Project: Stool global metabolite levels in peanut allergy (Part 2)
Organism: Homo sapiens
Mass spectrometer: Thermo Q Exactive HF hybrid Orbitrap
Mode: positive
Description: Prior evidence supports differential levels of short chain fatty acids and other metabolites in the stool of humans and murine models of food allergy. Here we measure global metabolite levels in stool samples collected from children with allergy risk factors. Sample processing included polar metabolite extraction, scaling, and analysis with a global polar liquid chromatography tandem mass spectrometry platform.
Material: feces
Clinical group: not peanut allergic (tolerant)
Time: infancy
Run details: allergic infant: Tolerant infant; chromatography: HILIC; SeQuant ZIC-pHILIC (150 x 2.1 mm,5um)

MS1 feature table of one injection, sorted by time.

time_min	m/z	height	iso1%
7.79	171.0769	3.1e5	-
7.79	230.1145	3.0e5	-
7.79	316.0993	2.9e5	-
7.79	227.1014	2.6e5	-
7.79	358.1947	1.8e5	-
7.81	209.0631	8.9e5	-
7.81	230.0413	8.3e5	12
7.81	346.1091	6.1e5	-
7.81	339.1568	6.1e5	-
7.81	142.0862	5.9e5	-
7.81	141.4339	3.9e5	-
7.81	204.1225	3.8e5	-
7.81	274.0933	3.3e5	-
7.81	212.1130	3.3e5	-
7.81	232.1285	2.7e5	-
7.84	123.0800	8.3e5	-
7.84	141.0380	7.2e5	-
7.84	292.1042	4.5e5	-
7.84	204.1238	3.8e5	-
7.84	96.0685	3.5e5	-
7.84	68.0375	2.9e5	-
7.84	267.0969	2.7e5	-
7.84	240.2078	2.5e5	-
7.84	77.9343	1.4e5	-
7.84	70.6888	1.3e5	-
7.84	226.1071	1.2e5	-
7.84	77.7959	1.0e5	-
7.86	281.1233	9.0e5	-
7.86	281.1256	7.0e5	-
7.86	140.6996	5.2e5	-
7.86	163.0483	4.3e5	-
7.86	124.0529	3.4e5	-
7.86	82.0532	3.2e5	-
7.86	354.2838	1.3e5	-
7.86	96.2162	1.2e5	-
7.86	77.7397	1.1e5	-
7.86	77.9395	1.1e5	-
7.86	77.7734	1.1e5	-
7.89	140.6698	8.0e5	-
7.89	141.4641	8.0e5	-
7.89	141.0405	7.5e5	-
7.89	141.0462	5.8e5	-
7.89	141.0916	5.8e5	-
7.89	141.0992	5.5e5	-
7.89	141.0451	4.9e5	-
7.89	329.1443	4.3e5	-
7.89	141.1691	3.6e5	-
7.89	190.0499	1.6e5	-
7.89	96.2208	1.3e5	-
7.92	141.1270	9.1e5	-
7.92	141.4654	9.0e5	-
7.92	165.0764	4.7e5	-
7.92	132.0663	4.1e5	-
7.92	208.1183	3.9e5	-
7.92	329.1470	3.0e5	-
7.92	107.8704	1.4e5	-
7.92	86.3564	1.3e5	-
7.95	206.1034	8.7e5	-
7.95	258.1439	8.3e5	-
7.95	118.0633	8.2e5	-
7.95	134.0329	5.6e5	-
7.95	184.0641	4.9e5	-
7.95	247.0914	2.7e5	-
7.95	223.0941	2.7e5	-
7.95	107.8689	2.1e5	-
7.95	77.9354	1.1e5	-
7.98	296.1723	6.5e5	-
7.98	271.1507	2.2e5	-
7.98	130.0583	2.1e5	-
7.98	192.0868	1.9e5	-
7.98	86.3543	1.3e5	-
8.01	258.1458	8.7e5	-
8.01	138.1160	5.3e5	-
8.01	204.0872	4.9e5	-
8.01	180.0657	4.9e5	-
8.01	86.0827	3.9e5	-
8.01	132.0865	3.6e5	-
8.01	86.1115	3.6e5	-
8.01	84.0451	3.1e5	-
8.01	191.1028	2.6e5	-
8.01	186.0765	2.3e5	-
8.01	170.1009	2.0e5	-
8.01	164.0570	1.9e5	-
8.01	107.8659	1.7e5	-
8.04	173.0676	6.3e5	-
8.04	148.0606	6.2e5	-
8.04	320.1832	6.2e5	-
8.04	296.1689	6.0e5	-
8.04	153.0664	5.2e5	-
8.04	159.0769	5.2e5	-
8.04	173.1291	5.0e5	-
8.04	131.7418	4.9e5	31
8.04	327.1829	4.7e5	-
8.04	83.0499	3.9e5	-
8.04	97.0289	3.9e5	-
8.04	119.0837	3.4e5	-
8.04	118.3924	2.6e5	-
8.04	333.1974	2.4e5	-
8.04	411.1452	2.1e5	-
8.04	175.1079	2.0e5	-
8.04	304.1631	2.0e5	-
8.04	184.1177	1.9e5	-
8.07	145.0498	7.9e5	-
8.07	135.1020	7.8e5	-
8.07	172.0609	5.2e5	-
8.07	195.0494	5.0e5	-
8.07	190.0898	4.8e5	-
8.07	114.0919	4.6e5	-
8.07	118.0624	4.3e5	-
8.07	140.0686	4.2e5	-
8.07	132.1180	3.8e5	-
8.07	127.0394	3.6e5	-
8.07	213.1156	3.4e5	-
8.07	235.1664	3.3e5	-
8.07	117.7822	2.9e5	-
8.07	132.0851	2.8e5	-
8.07	381.1359	2.8e5	-
8.07	131.7433	2.4e5	-
8.07	304.1599	2.4e5	-
8.07	149.0814	2.3e5	-
8.07	84.0815	2.2e5	-
8.07	91.0396	2.2e5	-
8.07	266.1009	2.1e5	-
8.07	118.0999	2.1e5	-
8.07	118.0405	2.0e5	-
8.07	286.1136	1.9e5	-
8.07	132.1230	1.7e5	-
8.07	196.0977	1.6e5	-
8.07	132.1215	1.3e5	-
8.09	127.0731	8.9e5	-
8.09	131.0708	6.1e5	-
8.09	97.0292	5.2e5	-
8.09	235.1641	3.7e5	-
8.09	180.0663	3.0e5	-
8.09	242.1593	2.1e5	-
8.09	301.1457	2.1e5	-
8.09	195.0857	2.0e5	-
8.09	84.0452	1.8e5	-
8.12	85.0292	5.4e5	-
8.12	119.0840	3.5e5	-
8.12	167.0918	2.9e5	-
8.12	118.1329	2.4e5	-
8.12	218.0706	2.1e5	-
8.12	190.1078	1.8e5	-
8.12	286.1162	1.4e5	-
8.12	117.8060	1.2e5	-
8.15	151.0565	6.3e5	-
8.15	140.0686	4.1e5	-
8.15	166.0869	3.3e5	-
8.15	336.1752	2.9e5	-
8.15	176.0687	2.4e5	-
8.15	114.0553	2.4e5	-
8.15	184.1186	1.9e5	-
8.15	137.0272	1.6e5	-
8.15	113.0602	1.6e5	-
8.15	257.1457	1.6e5	-
8.15	118.0731	1.5e5	-
8.15	416.2129	1.5e5	-
8.18	175.1137	4.0e5	-
8.18	336.1781	3.7e5	-
8.18	195.0497	2.7e5	-
8.18	195.0873	2.4e5	-
8.18	231.1692	2.3e5	-
8.18	359.2380	1.9e5	-
8.18	338.1366	1.9e5	-
8.18	359.2423	1.6e5	-
8.18	150.1245	1.6e5	-
8.18	95.0612	1.5e5	-
8.18	107.8723	1.0e5	-
8.21	140.0346	8.1e5	-
8.21	268.1028	6.9e5	-
8.21	227.0649	5.7e5	-
8.21	159.0920	4.2e5	-
8.21	148.0431	3.6e5	-
8.21	150.0276	3.6e5	-
8.21	344.1353	3.4e5	-
8.21	118.0660	3.2e5	-
8.21	154.0726	2.5e5	20
8.21	88.0912	2.5e5	-
8.21	150.4956	2.2e5	-
8.21	188.1280	2.0e5	-
8.21	231.1719	1.8e5	-
8.21	278.1705	1.7e5	-
8.23	187.0587	7.2e5	-
8.23	227.0628	6.7e5	-
8.23	205.0437	6.3e5	-
8.23	268.1052	5.5e5	11
8.23	183.0745	4.3e5	-
8.23	175.0295	4.0e5	-
8.23	92.1111	3.7e5	-
8.23	175.1124	3.3e5	-
8.23	239.1011	3.1e5	-
8.23	160.0974	3.1e5	-
8.23	145.0501	2.9e5	-
8.23	203.1021	2.7e5	-
8.23	144.9825	2.7e5	-
8.23	167.0921	2.6e5	-
8.23	149.9922	2.6e5	-
8.23	149.6224	2.5e5	-
8.23	354.1347	2.1e5	-
8.23	81.0536	1.8e5	-
8.23	115.0874	1.8e5	-
8.23	180.1596	1.4e5	-
8.23	322.1496	1.4e5	-
8.23	365.1819	1.4e5	-
8.23	133.0041	1.3e5	-
8.26	227.0800	7.3e5	-
8.26	231.0963	7.1e5	-
8.26	139.0507	5.8e5	-
8.26	138.0491	5.1e5	-
8.26	192.0874	3.6e5	-
8.26	173.0450	3.3e5	-
8.26	399.1743	3.0e5	-
8.26	296.1289	2.8e5	-
8.26	109.0635	2.3e5	-
8.26	344.1398	2.2e5	-
8.26	149.6242	2.2e5	-
8.26	354.1308	2.1e5	-
8.26	173.1293	2.1e5	-
8.26	87.0270	2.0e5	-
8.26	257.1119	2.0e5	-
8.26	143.0340	1.7e5	-
8.26	409.1709	1.6e5	-
8.26	244.1306	1.5e5	-
8.28	218.1130	7.7e5	-
8.28	409.1852	7.5e5	22
8.28	140.0349	6.3e5	-
8.28	205.1496	6.2e5	11
8.28	129.1027	5.7e5	-
8.28	118.1102	4.5e5	-
8.28	155.0691	3.8e5	-
8.28	86.0608	2.2e5	-
8.28	257.1145	1.5e5	-
8.28	174.1244	1.4e5	-
8.28	232.1191	1.3e5	-
8.28	133.0595	1.3e5	-
8.28	156.1074	1.2e5	-
8.28	149.6566	1.1e5	-
8.31	159.0922	8.7e5	-
8.31	169.0590	7.9e5	19
8.31	409.1889	7.0e5	23
8.31	227.0781	5.7e5	-
8.31	201.0877	5.5e5	-
8.31	148.0433	5.3e5	-
8.31	296.1261	3.5e5	-
8.31	146.0817	3.2e5	-
8.31	303.1535	2.8e5	-
8.31	351.1653	2.2e5	-
8.31	88.0917	2.2e5	-
8.31	217.1552	1.8e5	-
8.31	303.1568	1.8e5	-
8.31	410.1879	1.7e5	-
8.31	130.0658	1.4e5	-
8.31	117.0575	1.3e5	-
8.31	205.7976	1.2e5	-
8.31	121.7737	1.2e5	-
8.31	219.0971	1.2e5	-
8.31	147.1089	1.1e5	-
8.31	265.1544	1.0e5	-
8.34	218.1144	8.4e5	-
8.34	208.0817	6.0e5	16
8.34	277.1771	5.2e5	-
8.34	143.0344	3.9e5	-
8.34	144.0814	3.7e5	-
8.34	88.0613	2.1e5	-
8.34	171.1495	1.7e5	-
8.34	147.0442	1.2e5	-
8.34	199.1085	1.2e5	-
8.37	208.0824	4.9e5	20
8.37	132.0816	3.3e5	-
8.37	147.0659	2.6e5	-
8.37	239.1017	2.3e5	-
8.37	188.0240	1.6e5	-
8.37	170.1012	1.4e5	-
8.37	109.0641	1.3e5	-
8.37	276.1190	1.1e5	-
8.37	101.0605	1.1e5	-
8.37	240.0964	1.0e5	-
8.39	196.0722	8.3e5	-
8.39	277.1746	4.7e5	-
8.39	602.2554	4.0e5	30
8.39	162.0765	3.1e5	-
8.39	207.1046	2.7e5	-
8.39	236.1830	2.7e5	-
8.39	139.0183	2.3e5	-
8.39	113.0004	2.1e5	-
8.39	547.2139	2.0e5	-
8.39	213.0864	1.8e5	-
8.39	382.1840	1.7e5	-
8.39	547.2208	1.7e5	-
8.39	209.0189	1.6e5	-
8.39	146.9808	1.5e5	-
8.39	204.4007	1.4e5	-
8.39	396.1588	1.4e5	-
8.39	322.1872	1.3e5	-
8.39	389.1792	1.2e5	-
8.39	316.2248	1.2e5	-
8.39	354.2871	1.2e5	-
8.39	204.1433	1.1e5	-
8.41	427.1887	4.4e5	-
8.41	294.1173	3.6e5	-
8.41	214.0912	2.3e5	-
8.41	382.1801	1.8e5	-
8.41	268.0890	1.7e5	-
8.41	180.1237	1.5e5	-
8.44	353.1938	4.5e5	22
8.44	367.1960	3.0e5	-
8.44	230.1126	2.9e5	-
8.44	260.0518	1.8e5	-
8.44	213.1243	1.7e5	-
8.44	241.1174	1.7e5	-
8.44	438.2077	1.2e5	-
8.44	315.1198	1.2e5	-
8.44	377.1600	1.1e5	-
8.44	73.0288	1.1e5	-
8.44	246.1779	1.1e5	-
8.44	316.2219	1.0e5	-
8.47	415.1944	8.4e5	20
8.47	222.0389	5.3e5	-
8.47	204.0355	4.6e5	-
8.47	421.1488	3.3e5	28
8.47	294.1196	3.2e5	-
8.47	199.0640	2.6e5	-
8.47	213.0878	1.7e5	-
8.47	246.0843	1.7e5	-
8.47	248.0926	1.5e5	-
8.47	213.1228	1.5e5	-
8.47	232.1000	1.5e5	-
8.47	153.0409	1.4e5	-
8.47	241.1196	1.1e5	-
8.47	138.0850	1.0e5	-
8.49	222.1585	5.3e5	-
8.49	196.0606	5.2e5	-
8.49	353.1902	4.8e5	20
8.49	84.0451	4.0e5	-
8.49	203.1036	3.7e5	-
8.49	239.1229	3.1e5	-
8.49	641.2428	2.9e5	-
8.49	207.0796	2.7e5	-
8.49	285.1074	2.7e5	-
8.49	114.0665	2.5e5	-
8.49	268.0919	2.4e5	-
8.49	188.1287	2.3e5	-
8.49	221.0965	2.1e5	-
8.49	222.8857	1.4e5	-
8.49	443.1853	1.4e5	-
8.49	138.0258	1.3e5	-
8.49	164.0672	1.1e5	-
8.49	289.1386	1.0e5	-
8.52	204.1396	5.4e5	-
8.52	196.0612	4.7e5	-
8.52	98.0608	2.5e5	-
8.52	416.1932	1.5e5	-
8.52	366.1384	1.5e5	-
8.52	198.0224	1.4e5	-
8.52	315.1172	1.3e5	-
8.52	207.1050	1.3e5	-
8.52	325.1598	1.2e5	-
8.52	222.0631	1.1e5	-
8.52	186.1221	1.0e5	-
8.52	366.1507	1.0e5	-
8.55	222.1566	6.4e5	10
8.55	466.1703	5.5e5	22
8.55	239.1250	3.6e5	-
8.55	219.1056	2.6e5	-
8.55	641.2362	2.4e5	-
8.55	214.0912	2.2e5	-
8.55	235.0934	2.1e5	-
8.55	207.0805	1.8e5	-
8.55	127.0397	1.7e5	-
8.55	144.1026	1.7e5	-
8.55	260.0545	1.5e5	-
8.55	97.0293	1.4e5	-
8.55	138.0842	1.3e5	-
8.55	262.0742	1.2e5	-
8.55	237.1159	1.2e5	-
8.55	220.1186	1.1e5	-
8.55	247.1048	1.0e5	-
8.58	204.0339	5.8e5	-
8.58	213.0984	5.2e5	-
8.58	154.0504	5.2e5	-
8.58	171.1133	4.3e5	-
8.58	163.1334	3.6e5	-
8.58	230.1148	3.3e5	-
8.58	235.0918	2.8e5	-
8.58	399.1997	2.6e5	14
8.58	237.0862	2.3e5	-
8.58	109.0291	1.9e5	-
8.58	188.0924	1.8e5	-
8.58	260.1594	1.7e5	-
8.58	170.0427	1.6e5	-
8.58	140.0711	1.4e5	-
8.58	443.1898	1.3e5	-
8.58	460.1936	1.3e5	-
8.58	408.1958	1.3e5	-
8.58	215.1397	1.2e5	-
8.58	200.1032	1.1e5	-
8.58	345.1306	1.1e5	-
8.61	136.0433	7.8e5	-
8.61	221.0931	5.9e5	-
